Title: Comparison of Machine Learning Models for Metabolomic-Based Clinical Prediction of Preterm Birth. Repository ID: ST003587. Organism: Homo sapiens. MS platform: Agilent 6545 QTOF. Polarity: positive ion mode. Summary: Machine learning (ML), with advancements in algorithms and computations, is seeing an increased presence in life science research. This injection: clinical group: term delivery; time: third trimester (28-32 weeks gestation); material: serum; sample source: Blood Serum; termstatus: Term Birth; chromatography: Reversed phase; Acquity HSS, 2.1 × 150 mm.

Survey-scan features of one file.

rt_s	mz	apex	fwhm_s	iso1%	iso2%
616	677.952	4.6e2	12	-	-
616	345.166	1.9e3	3	-	-
617	680.431	7.0e2	14	72	-
618	287.198	7.7e2	3	-	-
618	826.556	6.6e2	12	-	-
618	68.993	4.8e2	11	-	-
618	204.139	8.4e2	4	-	-
618	820.596	5.1e2	10	-	-
618	422.295	7.3e2	11	-	-
618	461.284	6.1e2	12	-	-
618	413.280	5.0e2	9	45	-
618	539.869	4.5e2	11	-	-
619	825.552	1.6e3	11	-	-
619	530.353	5.5e2	10	-	-
619	61.007	4.6e2	31	-	-
619	421.793	1.8e3	10	-	-
619	70.991	9.2e2	112	-	-
620	538.867	2.1e3	13	64	-
621	140.952	4.2e2	56	-	-
621	502.289	1.1e3	4	-	-
621	198.601	8.1e2	4	-	-
621	259.631	5.9e2	4	-	-
621	139.987	4.5e2	7	-	-
621	250.178	4.4e2	21	-	-
621	347.264	9.8e2	3	-	-
621	586.451	6.2e2	10	-	-
622	157.576	9.0e2	3	-	-
622	293.208	5.2e2	11	-	-
622	291.161	1.0e3	3	-	-
622	393.158	1.5e3	4	-	-
622	224.093	9.5e2	4	35	-
622	409.265	7.6e2	9	62	-
622	203.580	5.0e2	4	-	-
622	312.362	4.7e2	17	-	-
623	438.297	1.4e3	4	21	-
623	658.417	1.1e3	12	-	-
623	416.165	8.3e2	4	-	-
623	399.175	2.0e3	4	22	-
623	333.145	1.6e3	3	-	-
623	328.179	1.3e3	3	36	-
623	347.182	8.2e2	4	-	-
623	221.117	7.5e2	4	-	-
623	655.940	6.2e2	13	70	-
623	639.385	5.8e2	4	-	-
623	333.165	5.1e2	3	-	-
623	319.187	4.5e2	3	-	-
623	460.278	4.4e2	4	-	-
623	215.106	4.2e2	4	-	-
623	249.185	1.7e3	4	-	-
623	795.542	9.3e2	8	-	-
624	410.147	4.4e2	3	-	-
624	531.352	1.5e3	4	34	26
624	517.355	1.3e3	13	-	-
624	285.153	8.3e2	3	-	-
624	354.263	7.7e2	6	-	-
624	658.919	7.1e2	13	-	-
624	548.378	1.2e3	3	-	-
624	365.135	7.9e2	4	-	-
624	513.340	4.5e2	4	-	-
625	399.780	6.2e2	12	-	-
625	781.527	2.6e3	10	-	-
625	516.854	2.2e3	14	22	-
625	341.208	1.1e3	7	-	-
625	489.338	7.3e2	4	-	-
626	263.198	2.3e3	5	-	-
626	776.571	6.9e2	11	-	-
626	508.338	6.7e2	13	-	-
626	634.428	5.8e2	14	-	-
626	247.227	5.1e2	4	-	-
626	298.346	4.2e2	23	-	-
626	445.313	1.6e3	4	25	-
627	633.927	8.3e2	13	-	-
627	308.279	5.8e2	4	-	-
627	336.310	4.6e2	4	-	-
627	533.149	4.5e2	2	-	-
627	104.107	9.6e2	5	-	-
627	606.306	5.6e2	5	-	-
627	291.252	4.9e2	4	-	-
628	636.404	1.6e3	14	60	-
628	289.641	9.2e2	7	-	-
628	782.529	9.2e2	11	-	-
628	352.305	4.6e2	3	-	-
628	290.639	4.5e2	7	-	-
629	520.334	8.8e2	14	-	-
629	476.320	1.2e3	3	28	-
629	504.349	7.6e2	4	-	-
629	221.117	7.4e2	4	-	-
629	480.343	5.2e2	6	-	-
629	249.124	4.2e2	3	-	-
630	294.206	1.1e3	3	-	-
630	459.294	7.6e2	4	-	-
630	482.359	7.2e2	7	-	-
630	669.416	4.2e2	3	-	-
631	346.133	5.0e2	3	-	-
632	614.391	2.1e3	12	-	-
632	486.328	7.0e2	11	-	-
632	547.380	1.7e3	7	-	-
632	335.182	6.1e2	3	-	-
633	614.893	1.3e3	12	-	-
633	625.392	6.1e2	3	-	-
633	494.841	2.3e3	13	59	-
633	611.913	1.1e3	14	75	-
633	732.545	6.7e2	11	-	-
633	380.245	6.9e2	10	57	-
634	615.394	5.3e2	15	-	-
634	495.844	4.6e2	13	-	-
634	581.367	6.2e2	4	-	-
635	738.503	9.5e2	11	-	-
635	397.198	5.2e2	5	-	-
636	537.339	7.3e2	4	-	-
636	495.307	4.6e2	10	-	-
636	311.197	4.2e2	4	-	-
636	331.187	5.1e2	4	-	-
636	289.214	4.6e2	10	-	-
637	592.378	2.3e3	13	74	-
637	493.312	8.3e2	4	-	-
637	317.208	6.5e2	5	-	-
637	927.620	5.4e2	10	-	-
637	459.790	4.6e2	7	-	-
637	472.828	2.3e3	12	-	-
637	480.631	5.3e2	15	-	-
637	401.265	4.5e2	5	-	-
638	361.234	5.2e2	4	-	-
638	590.402	1.0e3	12	-	-
638	399.199	8.2e2	5	36	-
638	449.286	7.8e2	4	-	-
638	179.082	8.2e2	5	-	-
638	405.260	6.7e2	3	-	-
639	236.164	1.5e3	4	-	-
639	299.161	6.2e2	4	-	-
639	399.249	1.0e3	3	-	-
639	421.232	2.3e3	3	19	-
639	199.094	2.1e3	4	29	-
639	589.901	1.4e3	13	-	-
639	161.096	9.5e2	4	-	-
639	296.153	8.4e2	3	41	-
639	476.308	8.0e2	10	-	-
639	316.665	4.5e2	2	-	-
640	262.143	2.4e3	4	19	-
640	91.504	2.3e3	190	-	-
640	473.329	1.1e3	13	37	-
640	259.064	5.8e2	4	-	-
640	709.451	4.3e2	15	83	-
640	142.976	5.0e2	16	-	-
640	464.313	9.7e2	10	-	-
641	124.964	5.5e2	226	-	-
641	687.439	5.7e2	12	-	-
641	465.956	5.1e2	9	-	-
642	283.224	7.3e2	5	-	-
642	327.250	6.5e2	11	-	-
642	684.960	4.3e2	13	-	-
643	687.940	5.4e2	13	-	-
643	693.474	2.7e3	10	29	-
643	568.389	1.0e3	11	-	-
643	571.368	6.9e2	11	-	-
643	92.503	4.4e2	33	-	-
644	371.276	7.5e2	10	-	-
644	567.887	1.5e3	14	-	-
644	688.519	6.2e2	11	-	-
644	454.295	5.4e2	14	-	-
644	503.354	5.2e2	7	-	-
645	883.594	7.6e2	11	-	-
645	331.187	5.4e2	5	-	-
646	450.814	1.7e3	11	58	-
646	140.951	4.4e2	16	-	-
646	397.197	5.7e2	5	-	-
647	421.256	4.6e2	3	-	-
648	567.349	5.1e2	5	-	-
648	367.187	1.1e3	5	-	-
648	335.124	1.1e3	4	-	-
648	537.361	4.5e2	12	-	-
648	453.794	1.8e3	12	-	-
648	545.875	1.6e3	14	22	-
649	665.425	9.0e2	14	-	-
649	662.947	5.9e2	14	73	-
650	546.376	9.8e2	13	37	-
650	665.927	6.2e2	12	-	-
650	442.301	4.4e2	11	-	-
651	409.198	2.7e3	4	25	-
652	101.071	4.2e2	3	-	-
652	649.448	1.5e3	10	36	-
652	643.412	1.1e3	14	35	-
652	508.375	4.6e2	8	-	-
653	438.287	9.9e2	9	51	-
653	431.279	2.4e3	13	45	-
653	428.801	1.2e3	11	49	-
653	641.436	4.8e2	14	-	-
653	853.583	4.5e2	9	-	-
653	643.914	7.2e2	14	-	-
653	402.263	5.8e2	3	-	-
654	314.305	1.3e3	3	-	-
654	250.178	4.4e2	12	-	-
654	839.568	1.1e3	10	48	-
654	319.223	1.1e3	7	-	-
654	269.247	1.1e3	4	-	-
654	140.068	7.4e2	4	-	-
654	567.349	5.6e2	2	-	-
654	518.367	4.2e2	2	-	-
655	640.934	7.1e2	16	-	-
655	69.994	1.9e3	226	-	-
655	695.396	1.0e3	3	45	-
655	341.128	4.6e2	4	-	-
655	239.132	4.5e2	5	-	-
655	341.207	4.3e2	2	-	-
655	369.127	7.4e2	2	-	-
656	339.157	1.8e3	4	24	41
656	579.291	1.7e3	3	41	-
657	324.216	2.3e3	4	-	-
657	409.198	2.7e3	5	25	-
658	432.279	5.0e2	12	-	-
658	411.092	6.1e2	4	-	-
658	325.219	4.3e2	4	-	-
658	445.293	6.0e2	4	-	-
658	619.422	5.8e2	13	-	-
659	523.861	1.9e3	11	53	-
659	526.841	1.6e3	13	37	-
660	402.263	4.4e2	4	-	-
660	621.399	1.4e3	13	67	-
661	354.263	2.4e3	3	22	-
661	253.143	1.2e3	4	-	-
661	347.161	4.4e2	3	-	-
663	618.921	8.4e2	13	-	-
663	406.789	4.6e2	8	-	-
663	409.768	7.1e2	11	-	-
664	355.244	6.8e2	5	-	-
664	501.849	1.6e3	12	57	-
664	504.828	1.5e3	13	36	-
664	340.393	6.0e2	16	-	-
664	409.265	1.6e3	10	-	-
665	795.542	1.2e3	11	-	-
665	605.421	7.3e2	8	-	-
667	327.249	5.4e2	7	-	-
668	599.386	1.5e3	12	64	-
668	596.908	8.8e2	12	-	-
668	186.584	4.9e2	3	-	-
669	597.410	6.0e2	14	-	-
670	600.390	4.5e2	14	-	-
672	482.815	1.2e3	12	41	-
672	361.177	2.3e3	5	23	-
672	751.516	1.0e3	10	-	-
673	479.835	1.4e3	12	-	-
673	482.313	2.3e3	12	-	-
673	574.895	1.0e3	14	62	-
673	581.364	4.5e2	11	-	-
674	752.519	4.3e2	7	-	-
674	366.206	6.3e2	3	-	-
674	480.337	6.3e2	13	-	-
675	577.373	1.7e3	12	56	-
675	672.433	5.1e2	15	-	-
676	349.176	1.2e3	4	-	-
678	460.268	4.5e2	11	-	-
678	385.168	9.6e2	4	-	-
679	211.112	1.0e3	4	26	-
679	190.599	5.9e2	5	-	-
679	167.595	4.7e2	3	-	-
679	133.930	4.3e2	21	-	-
679	439.188	1.9e3	4	25	37
679	507.328	6.5e2	6	-	-
679	463.301	5.5e2	8	-	-
679	532.383	4.6e2	4	-	-
679	509.307	1.2e3	4	28	-
679	419.276	5.3e2	8	-	-
680	321.239	8.0e2	5	-	-
680	375.249	4.3e2	6	-	-
681	460.300	1.7e3	11	-	-
681	458.324	5.4e2	10	-	-
681	464.830	4.5e2	9	-	-
681	552.882	9.4e2	12	-	-
681	460.801	7.5e2	11	-	-
681	650.420	6.0e2	11	75	-
682	555.360	1.6e3	11	-	-
682	467.307	1.0e3	9	44	-
682	391.187	9.1e2	10	-	-
682	457.822	8.4e2	11	-	-
682	647.943	5.4e2	13	-	-
683	553.384	5.9e2	12	-	-
683	555.862	9.2e2	12	-	-
684	707.490	6.3e2	9	-	-
685	361.176	1.8e3	8	23	-
686	533.849	5.8e2	17	-	-
687	530.869	8.6e2	13	-	-
687	350.304	8.5e2	3	-	-
687	313.213	7.2e2	7	-	-
687	605.422	5.3e2	6	-	-
687	100.956	4.3e2	32	-	-
688	305.247	7.2e2	4	-	-
688	139.987	4.5e2	11	-	-
688	718.471	5.4e2	3	-	-
689	321.239	1.6e3	3	16	-
689	99.969	5.0e2	11	-	-
689	487.337	4.3e2	4	-	-
689	143.959	8.3e2	9	-	-
690	561.397	6.3e2	6	-	-
690	111.020	5.4e2	118	-	-
690	853.583	4.7e2	8	-	-
690	303.231	1.0e3	5	-	-
690	325.213	1.3e3	5	23	-
691	531.370	4.6e2	15	-	-
691	517.369	6.2e2	5	-	-
691	625.929	4.7e2	13	-	-
692	233.190	1.3e3	4	-	-
692	473.343	6.0e2	6	-	-
692	348.288	4.3e2	5	-	-
693	369.427	1.1e3	21	-	-
694	533.347	1.2e3	15	-	-
694	429.317	6.1e2	6	-	-
695	628.407	6.6e2	16	80	-
695	438.287	6.6e2	9	-	-
697	512.502	1.9e3	6	31	-
698	606.393	7.1e2	12	65	-
698	511.334	1.1e3	12	52	-
698	603.916	5.2e2	15	-	-
700	425.213	7.0e2	4	-	-
700	508.856	6.9e2	12	-	-
702	376.318	5.9e2	3	-	-
702	311.218	4.8e2	3	-	-
702	416.273	4.8e2	12	-	-
704	523.244	1.7e3	6	32	-
704	502.315	5.8e2	5	-	-
705	584.382	7.8e2	13	-	-
705	385.291	5.3e2	3	-	-
706	297.240	2.8e3	4	16	-
706	341.265	1.2e3	4	-	-
707	486.843	5.3e2	12	-	-
707	111.117	4.7e2	3	-	-
707	481.349	4.2e2	3	-	-
707	199.169	6.0e2	4	-	-
707	332.279	6.6e2	5	-	-
707	584.882	4.5e2	11	-	-
709	496.329	8.8e2	8	53	-
709	487.341	4.6e2	16	-	-
709	581.903	4.2e2	12	-	-
709	303.231	4.5e2	4	-	-
710	489.321	7.3e2	13	-	-
711	101.071	4.2e2	11	-	-
714	559.890	4.5e2	11	-	-
715	566.621	4.4e2	41	-	-
715	335.151	1.1e3	4	-	-
715	279.232	4.9e2	3	-	-
716	562.367	6.4e2	12	-	-
716	473.287	5.1e2	4	-	-
717	466.534	1.1e3	6	36	-
717	105.953	7.0e2	60	-	-
719	467.307	5.3e2	9	-	-
719	311.255	1.6e3	8	21	-
719	355.281	1.1e3	9	-	-
720	350.304	9.7e2	5	-	-
720	540.354	4.2e2	5	-	-
721	374.302	4.6e2	6	-	-
721	305.246	8.4e2	5	-	-
721	511.336	6.7e2	4	-	-
721	347.195	5.5e2	3	-	-
721	619.437	4.3e2	6	-	-
722	327.229	2.6e3	4	18	-
722	489.354	2.2e3	4	30	-
722	541.537	8.8e2	6	-	-
722	751.458	6.2e2	3	-	-
722	557.379	4.7e2	3	-	-
722	555.362	4.6e2	5	-	-
722	553.344	4.4e2	2	-	-
722	533.380	1.5e3	4	27	-
722	531.364	1.2e3	3	34	-
722	564.606	9.1e2	19	-	-
722	559.395	4.7e2	6	-	-
722	460.362	1.4e3	4	32	-
722	90.976	1.4e3	4	-	-
722	487.339	1.0e3	4	-	-
722	421.110	1.0e3	2	-	-
722	140.068	1.0e3	6	-	-
722	461.323	7.6e2	3	-	-
722	432.331	6.4e2	3	-	-
722	513.352	6.2e2	4	-	-
722	527.255	5.5e2	3	-	-
722	603.313	5.3e2	3	-	-
722	415.304	5.1e2	3	-	-
722	489.098	4.8e2	2	-	-
722	485.321	4.8e2	4	-	-
722	509.320	4.6e2	3	-	-
722	294.939	4.3e2	5	-	-
723	226.951	2.5e3	3	-	-
723	158.964	1.4e3	4	-	-
723	463.339	8.1e2	3	-	-
723	491.369	6.8e2	4	-	-
723	266.173	5.4e2	5	-	-
723	394.150	4.8e2	3	-	-
723	507.364	8.7e2	5	-	-
723	326.162	7.3e2	5	-	-
723	575.410	4.5e2	7	-	-
723	250.178	4.2e2	5	-	-
724	537.340	6.6e2	4	-	-
724	313.213	6.2e2	3	-	-
724	485.111	1.6e3	3	37	24
725	475.338	6.4e2	6	-	-
725	359.216	5.8e2	2	-	-
727	443.333	6.9e2	7	-	-
728	103.955	1.8e3	25	-	-
728	146.980	2.7e3	26	-	-
728	399.307	4.8e2	7	-	-
730	134.118	1.2e3	26	-	-
730	124.087	1.0e3	26	-	-
